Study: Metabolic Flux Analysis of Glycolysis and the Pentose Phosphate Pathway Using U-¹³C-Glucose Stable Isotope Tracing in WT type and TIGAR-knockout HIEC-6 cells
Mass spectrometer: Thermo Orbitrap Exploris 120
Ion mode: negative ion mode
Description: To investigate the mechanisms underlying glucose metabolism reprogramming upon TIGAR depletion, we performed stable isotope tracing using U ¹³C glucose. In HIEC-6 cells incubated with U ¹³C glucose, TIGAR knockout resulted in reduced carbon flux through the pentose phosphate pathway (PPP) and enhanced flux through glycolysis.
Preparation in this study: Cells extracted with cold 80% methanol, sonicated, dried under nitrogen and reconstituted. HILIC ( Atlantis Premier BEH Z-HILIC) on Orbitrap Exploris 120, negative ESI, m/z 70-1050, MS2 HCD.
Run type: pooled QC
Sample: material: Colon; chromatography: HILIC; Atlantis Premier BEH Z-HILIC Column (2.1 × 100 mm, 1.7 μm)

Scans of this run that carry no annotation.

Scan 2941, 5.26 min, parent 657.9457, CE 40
59.0140(6)
201.0716(43)
202.0788(100)
203.0009(3)
203.0869(100)

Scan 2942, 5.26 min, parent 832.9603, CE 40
141.0180(3)
151.9533(5)
195.7670(3)
201.0714(46)
202.0788(99)
202.9778(4)
203.0872(100)
219.0802(4)
719.3466(4)

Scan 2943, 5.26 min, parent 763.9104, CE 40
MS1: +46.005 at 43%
59.0140(7)
61.0029(3)
201.0712(42)
202.0788(91)
202.8477(3)
203.0869(100)
219.0839(3)
318.6828(3)
438.2484(3)

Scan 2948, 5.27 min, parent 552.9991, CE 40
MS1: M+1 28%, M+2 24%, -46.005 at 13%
117.0047(8)
199.0068(4)
201.0716(53)
202.0788(89)
203.0871(100)
306.9880(5)

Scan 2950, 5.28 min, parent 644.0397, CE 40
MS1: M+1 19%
78.9591(35)
96.9700(6)
134.0470(35)
190.9375(3)
201.0713(47)
202.0788(100)
203.0870(96)
211.0016(4)
238.9099(3)
294.9402(6)
312.9494(8)
429.9963(4)
448.0051(7)
469.9866(7)
572.4669(4)

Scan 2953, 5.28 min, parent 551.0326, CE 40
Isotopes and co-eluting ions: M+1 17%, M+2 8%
59.0141(9)
120.8500(4)
141.0172(10)
201.0231(3)
201.0713(52)
201.0929(4)
202.0788(96)
203.0518(4)
203.0872(100)

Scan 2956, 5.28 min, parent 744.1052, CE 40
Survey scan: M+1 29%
78.9591(7)
132.9074(3)
140.9375(3)
201.0280(2)
201.0714(45)
202.0788(93)
203.0869(100)
290.0504(3)
493.7144(3)
549.6204(3)
562.0295(8)

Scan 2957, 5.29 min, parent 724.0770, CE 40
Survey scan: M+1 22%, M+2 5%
78.9592(15)
134.0470(24)
144.9324(3)
201.0712(45)
202.0788(88)
203.0868(100)
469.9886(11)
706.0692(9)

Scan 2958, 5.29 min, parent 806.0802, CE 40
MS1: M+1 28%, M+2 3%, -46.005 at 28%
61.0079(3)
78.9593(13)
84.9015(3)
134.0476(25)
201.0713(41)
202.0788(99)
203.0873(100)
454.2849(3)
469.9821(3)
592.9988(3)

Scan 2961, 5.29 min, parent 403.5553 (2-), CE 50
52.8157(3)
61.5058(3)
73.6080(3)
78.9592(23)
97.3959(3)
99.8959(3)
110.8660(3)
134.0478(8)
141.4978(3)
145.3628(3)
188.7767(3)
201.0214(3)
201.0714(44)
202.0788(100)
202.1030(5)
203.0518(3)
203.0869(95)
219.0811(4)
244.0787(3)
775.4345(3)

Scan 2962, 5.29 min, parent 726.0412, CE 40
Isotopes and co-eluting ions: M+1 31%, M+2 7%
78.9593(16)
94.0273(3)
134.0476(19)
155.9715(3)
180.9072(3)
201.0716(36)
202.0788(90)
203.0522(3)
203.0870(100)
448.9431(3)

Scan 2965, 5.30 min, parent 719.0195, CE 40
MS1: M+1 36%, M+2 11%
60.0413(3)
78.9593(5)
149.9234(3)
201.0267(5)
201.0715(43)
202.0788(100)
203.0870(97)
217.8590(4)
233.8542(6)
251.8625(3)
347.8842(4)
350.8990(3)
482.9394(6)
596.9705(16)

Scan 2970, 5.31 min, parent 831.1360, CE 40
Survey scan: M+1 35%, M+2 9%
78.9591(90)
96.9700(10)
134.0477(23)
158.9260(4)
161.9619(3)
173.9798(3)
180.9087(4)
183.9710(4)
201.0328(3)
201.0714(47)
202.0788(99)
202.9814(3)
203.0869(100)
211.0024(18)
211.2107(3)
240.9288(5)
272.9568(3)
294.9407(6)
312.9485(20)
328.0466(10)
346.0560(12)
429.9969(9)
448.0032(45)
490.0146(12)
520.0176(3)
540.0544(9)
562.0359(61)
580.0412(5)
607.1000(3)
718.8946(3)

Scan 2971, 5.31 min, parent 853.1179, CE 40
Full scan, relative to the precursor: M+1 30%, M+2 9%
78.9591(57)
96.9699(5)
102.0567(3)
134.0474(27)
146.0450(5)
173.0247(3)
180.9082(4)
183.9706(6)
201.0714(44)
202.0788(98)
203.0870(100)
211.0011(9)
294.9398(3)
312.9489(13)
346.0565(6)
429.9928(8)
448.0052(15)
458.7115(3)
469.9849(16)
540.0575(3)
542.0090(5)
731.0739(22)

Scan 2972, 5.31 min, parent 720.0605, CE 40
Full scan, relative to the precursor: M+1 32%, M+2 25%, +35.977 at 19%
78.9594(5)
134.0451(3)
168.0282(5)
183.9717(5)
194.9290(3)
201.0718(44)
202.0537(5)
202.0788(100)
203.0871(97)
208.9987(3)
338.0555(6)
448.0090(6)
628.5173(3)
694.5674(3)

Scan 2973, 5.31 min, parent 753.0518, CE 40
51.9600(3)
78.9593(9)
134.0475(5)
168.0282(6)
183.9716(8)
201.0716(40)
201.9660(4)
202.0788(94)
203.0869(100)
219.0861(3)
303.7866(3)
352.9871(4)
359.0450(11)
370.9996(7)
465.3993(3)
593.8211(3)
639.0225(4)
753.0447(7)

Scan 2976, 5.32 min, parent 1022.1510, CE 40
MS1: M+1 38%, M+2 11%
78.9591(22)
82.9309(3)
134.0479(17)
183.9710(10)
201.0291(3)
201.0716(47)
201.9835(4)
202.0788(95)
203.0491(5)
203.0869(100)
211.0011(6)
287.9760(4)
312.9502(9)
328.0468(3)
358.1744(3)
429.9936(6)
448.0021(5)
603.4175(3)
639.0129(5)
753.0496(24)

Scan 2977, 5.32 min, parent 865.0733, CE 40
54.9556(3)
70.9526(3)
183.9716(8)
201.0712(48)
202.0788(95)
203.0871(100)
217.8589(4)
233.8540(8)
251.8632(3)
298.6847(3)
347.8851(3)
482.9431(7)
596.9750(17)

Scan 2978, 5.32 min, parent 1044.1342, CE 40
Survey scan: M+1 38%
78.9595(10)
134.0472(10)
183.9709(9)
201.0713(47)
201.9871(3)
202.0788(95)
203.0872(100)
309.9693(3)
312.9534(3)
435.8721(3)
540.0533(4)
578.9943(3)
660.9948(6)
676.5095(3)
732.0500(3)
753.0527(3)
840.0175(3)
931.4854(3)

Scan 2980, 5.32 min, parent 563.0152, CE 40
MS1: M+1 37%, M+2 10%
55.0388(3)
61.9993(3)
100.9336(3)
128.9270(4)
158.9741(8)
183.9714(13)
186.9684(30)
201.0717(48)
202.0788(100)
202.9629(18)
203.0875(85)
204.9790(3)
216.9322(3)
220.9777(4)
289.9735(8)
335.9781(41)
353.9893(28)
362.4207(3)
371.9997(32)
545.0076(38)
563.0164(24)

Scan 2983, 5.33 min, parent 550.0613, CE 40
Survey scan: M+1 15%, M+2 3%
61.9828(3)
100.0404(10)
140.0323(4)
146.0763(3)
147.1519(3)
168.0278(86)
180.2286(3)
183.9707(14)
194.9004(3)
201.0715(46)
202.0788(92)
202.1027(4)
203.0871(100)
219.0827(3)
341.0355(3)
359.0452(99)
487.6762(3)
550.0601(31)

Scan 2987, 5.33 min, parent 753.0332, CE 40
92.0212(3)
122.1016(3)
164.9080(3)
168.0279(13)
183.9713(11)
186.9697(11)
201.0716(50)
202.0788(100)
202.9632(6)
203.0873(100)
289.9734(3)
335.9785(14)
353.9893(11)
359.0462(7)
371.9994(25)
448.8119(3)
618.5975(3)

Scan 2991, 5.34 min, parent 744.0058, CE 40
146.0464(4)
165.9609(2)
183.9706(9)
184.9737(2)
186.9686(3)
201.0210(3)
201.0715(45)
202.0557(2)
202.0788(90)
202.9635(4)
203.0872(100)
219.0837(3)
237.2863(2)
313.9960(2)
388.9247(4)
561.9316(3)
575.9726(6)
597.9547(4)

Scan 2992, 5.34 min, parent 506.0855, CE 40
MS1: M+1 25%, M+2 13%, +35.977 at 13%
146.0463(9)
168.0156(5)
183.9711(7)
186.0262(4)
201.0714(49)
202.0788(94)
203.0870(100)
208.0088(3)
219.0833(2)
301.0302(6)
319.0399(13)
337.0510(47)
398.2510(2)
506.0846(5)

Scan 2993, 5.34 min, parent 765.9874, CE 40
68.9167(2)
70.0879(2)
73.0695(2)
183.9715(8)
186.9686(4)
201.0716(52)
201.0959(3)
202.0532(2)
202.0788(99)
202.9628(4)
203.0872(100)
335.9789(6)
336.9806(2)
353.9890(6)
371.9998(6)
730.9553(2)

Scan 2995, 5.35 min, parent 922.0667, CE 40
128.9291(2)
146.0462(2)
168.0289(2)
183.9721(8)
186.9685(4)
201.0714(43)
202.0554(2)
202.0788(94)
202.1029(4)
203.0870(100)
335.9778(4)
337.0507(4)
353.9882(4)
359.0485(3)
371.9981(4)
603.6465(2)

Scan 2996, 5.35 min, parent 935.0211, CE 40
134.0264(2)
146.0459(3)
183.9711(7)
186.9684(3)
201.0715(42)
202.0788(95)
203.0536(2)
203.0869(100)
219.0820(2)
350.0175(3)
351.0170(2)
855.9620(2)

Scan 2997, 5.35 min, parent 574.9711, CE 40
183.9710(9)
201.0715(52)
202.0788(97)
203.0515(2)
203.0870(100)
219.0826(4)
270.8985(3)
326.9202(3)
388.9225(5)
557.9592(4)

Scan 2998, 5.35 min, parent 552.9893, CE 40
80.8736(2)
108.1199(2)
183.9713(8)
201.0714(45)
201.0929(4)
202.0788(87)
203.0871(100)
269.8997(3)
387.9297(6)
405.9347(5)

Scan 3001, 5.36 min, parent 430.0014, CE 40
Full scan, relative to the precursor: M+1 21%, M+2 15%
183.9713(4)
201.0713(47)
202.0788(99)
203.0527(3)
203.0870(100)
238.9393(4)
371.9994(2)

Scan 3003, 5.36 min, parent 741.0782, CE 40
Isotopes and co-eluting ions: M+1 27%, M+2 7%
168.0288(8)
183.9701(3)
201.0713(47)
202.0788(96)
202.9763(2)
203.0870(100)
211.7944(2)
219.0818(3)
359.0455(13)
732.9810(2)

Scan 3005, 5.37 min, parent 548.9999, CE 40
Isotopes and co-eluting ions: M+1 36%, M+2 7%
141.0675(2)
156.9565(2)
175.0305(3)
186.9689(3)
201.0714(49)
201.0954(2)
202.0788(100)
203.0511(3)
203.0868(96)
219.0821(4)
225.7373(2)
339.9745(3)
357.9833(5)
434.7357(2)
467.4317(2)
530.9954(5)
548.9996(5)

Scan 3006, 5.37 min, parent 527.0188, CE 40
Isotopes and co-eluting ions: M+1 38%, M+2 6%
132.0307(5)
201.0267(2)
201.0718(42)
202.0788(100)
203.0870(98)
219.0797(3)
307.9645(2)
326.6654(2)
357.9839(5)

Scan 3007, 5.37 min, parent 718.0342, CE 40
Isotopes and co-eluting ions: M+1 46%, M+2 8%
132.0307(3)
170.9265(2)
201.0713(45)
202.0788(100)
202.9776(3)
203.0517(2)
203.0868(99)
220.9737(2)
455.3447(2)
470.4093(2)

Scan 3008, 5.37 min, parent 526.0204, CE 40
132.0308(5)
155.0319(2)
201.0347(2)
201.0713(46)
202.0788(93)
202.9792(3)
203.0869(100)
356.9856(3)

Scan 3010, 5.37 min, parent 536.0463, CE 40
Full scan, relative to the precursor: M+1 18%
168.0281(5)
201.0272(3)
201.0715(44)
202.0788(100)
203.0869(97)
330.4075(2)
345.0303(6)
372.0007(5)
536.0464(3)

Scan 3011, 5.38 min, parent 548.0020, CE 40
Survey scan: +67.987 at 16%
50.0535(2)
201.0276(2)
201.0715(50)
202.0583(2)
202.0788(94)
203.0869(100)
219.0828(3)

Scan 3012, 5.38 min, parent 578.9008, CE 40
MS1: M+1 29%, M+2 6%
201.0712(45)
202.0788(89)
202.9768(2)
203.0870(100)
578.8986(3)

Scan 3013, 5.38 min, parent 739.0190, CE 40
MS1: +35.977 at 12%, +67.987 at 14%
143.9567(2)
201.0329(2)
201.0715(53)
202.0788(99)
202.1031(4)
203.0869(100)
357.9881(3)

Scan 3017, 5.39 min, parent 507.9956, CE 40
59.0142(3)
79.9933(3)
82.0783(3)
200.9853(6)
201.0716(40)
202.0788(100)
203.0520(3)
203.0871(97)
232.8466(3)
244.9740(6)
262.9850(9)
288.8558(3)
